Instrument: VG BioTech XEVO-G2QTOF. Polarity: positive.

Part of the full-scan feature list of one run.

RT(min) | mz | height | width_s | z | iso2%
5.29 | 749.129 | 2.4e2 | 8 | - | -
5.29 | 595.169 | 2.4e2 | 10 | - | -
5.29 | 155.104 | 1.9e2 | 14 | - | -
5.29 | 355.095 | 1.6e2 | 19 | - | -
5.33 | 583.234 | 2.8e2 | 19 | - | -
5.33 | 704.104 | 1.8e2 | 9 | - | -
5.33 | 576.293 | 1.6e2 | 11 | - | -
5.35 | 454.258 | 3.5e2 | 7 | - | -
5.35 | 1119.365 | 3.0e2 | 10 | - | -
5.35 | 659.379 | 2.3e2 | 25 | - | -
5.35 | 555.228 | 2.0e2 | 10 | - | -
5.35 | 311.240 | 2.0e2 | 6 | - | -
5.35 | 517.190 | 1.6e2 | 10 | - | -
5.37 | 646.258 | 3.3e2 | 4 | - | -
5.37 | 613.188 | 3.1e2 | 7 | - | -
5.37 | 647.263 | 3.0e2 | 3 | - | -
5.37 | 293.625 | 1.8e2 | 3 | - | -
5.37 | 552.226 | 1.6e2 | 17 | - | -
5.37 | 623.178 | 1.3e2 | 7 | - | -
5.39 | 158.002 | 2.8e2 | 4 | - | -
5.40 | 185.152 | 2.6e2 | 6 | - | -
5.40 | 110.019 | 2.4e2 | 12 | - | -
5.40 | 155.106 | 2.3e2 | 3 | - | -
5.40 | 167.144 | 2.3e2 | 6 | - | -
5.40 | 130.007 | 1.6e2 | 10 | - | -
5.40 | 442.267 | 1.6e2 | 3 | - | -
5.40 | 188.957 | 1.3e2 | 16 | - | -
5.41 | 190.956 | 1.2e2 | 8 | - | -
5.42 | 495.204 | 3.4e2 | 13 | - | -
5.42 | 583.209 | 3.2e2 | 13 | - | -
5.42 | 1165.373 | 3.1e2 | 8 | - | -
5.42 | 549.216 | 2.9e2 | 10 | - | -
5.42 | 541.231 | 2.0e2 | 4 | - | -
5.46 | 237.146 | 1.3e2 | 22 | - | -
5.49 | 1072.395 | 4.8e2 | 10 | - | -
5.49 | 569.214 | 4.0e2 | 11 | - | -
5.49 | 628.178 | 2.8e2 | 12 | - | -
5.49 | 527.135 | 2.6e2 | 8 | - | -
5.49 | 195.140 | 2.4e2 | 13 | - | -
5.49 | 765.135 | 2.1e2 | 12 | - | -
5.49 | 1133.320 | 2.0e2 | 11 | - | -
5.49 | 1135.327 | 2.0e2 | 7 | - | -
5.49 | 1134.341 | 1.7e2 | 9 | - | -
5.49 | 227.161 | 1.6e2 | 8 | - | -
5.52 | 667.207 | 3.0e2 | 12 | - | -
5.52 | 1267.343 | 2.3e2 | 6 | - | -
5.52 | 133.103 | 1.9e2 | 8 | - | -
5.52 | 609.174 | 1.6e2 | 9 | - | -
5.54 | 761.132 | 2.6e2 | 12 | - | -
5.54 | 526.273 | 2.0e2 | 6 | - | -
5.54 | 209.149 | 2.0e2 | 15 | - | -
5.54 | 149.932 | 1.7e2 | 8 | - | -
5.54 | 175.147 | 1.2e2 | 10 | - | -
5.58 | 763.130 | 3.4e2 | 14 | - | -
5.58 | 139.112 | 2.0e2 | 18 | - | -
5.58 | 137.096 | 1.8e2 | 12 | - | -
5.58 | 265.184 | 1.5e2 | 12 | - | -
5.58 | 123.080 | 1.3e2 | 11 | - | -
5.60 | 211.129 | 1.6e2 | 9 | - | -
5.60 | 259.199 | 1.3e2 | 2 | - | -
5.61 | 190.955 | 2.1e2 | 5 | - | -
5.61 | 449.112 | 2.9e2 | 13 | - | -
5.61 | 191.145 | 1.9e2 | 12 | - | -
5.61 | 135.116 | 1.5e2 | 16 | - | -
5.61 | 188.961 | 1.5e2 | 6 | - | -
5.61 | 586.218 | 1.3e2 | 3 | - | -
5.61 | 121.101 | 1.2e2 | 16 | - | -
5.62 | 675.243 | 3.9e2 | 4 | - | -
5.62 | 565.225 | 3.5e2 | 3 | - | -
5.62 | 110.020 | 2.3e2 | 8 | - | -
5.62 | 465.195 | 2.3e2 | 8 | - | -
5.62 | 169.976 | 1.9e2 | 8 | - | -
5.62 | 125.096 | 1.7e2 | 18 | - | -
5.63 | 545.214 | 4.9e2 | 2 | - | -
5.64 | 580.186 | 2.2e2 | 2 | - | -
5.64 | 602.270 | 1.4e2 | 7 | - | -
5.64 | 626.144 | 2.2e2 | 3 | - | -
5.64 | 449.104 | 2.1e2 | 9 | - | -
5.64 | 171.148 | 2.1e2 | 10 | - | -
5.64 | 181.121 | 1.4e2 | 7 | - | -
5.65 | 158.001 | 3.8e2 | 8 | - | -
5.65 | 112.017 | 3.4e2 | 11 | - | -
5.66 | 1289.821 | 3.2e2 | 2 | - | -
5.66 | 1289.483 | 2.8e2 | 4 | - | -
5.66 | 128.949 | 2.2e2 | 14 | - | -
5.66 | 186.954 | 1.9e2 | 7 | - | -
5.66 | 567.217 | 1.9e2 | 3 | - | -
5.66 | 1290.845 | 1.5e2 | 5 | - | -
5.66 | 620.297 | 1.3e2 | 2 | - | -
5.66 | 591.146 | 1.2e2 | 2 | - | -
5.67 | 130.966 | 2.1e2 | 6 | - | -
5.67 | 157.121 | 1.7e2 | 3 | - | -
5.67 | 647.274 | 4.0e2 | 4 | - | -
5.67 | 307.265 | 2.4e2 | 2 | - | -
5.67 | 343.279 | 1.9e2 | 3 | - | -
5.67 | 188.201 | 1.5e2 | 2 | - | -
5.68 | 647.259 | 2.6e2 | 7 | - | -
5.68 | 967.622 | 1.8e2 | 3 | - | -
5.68 | 188.959 | 1.5e2 | 19 | - | -
5.68 | 184.986 | 1.4e2 | 7 | - | -
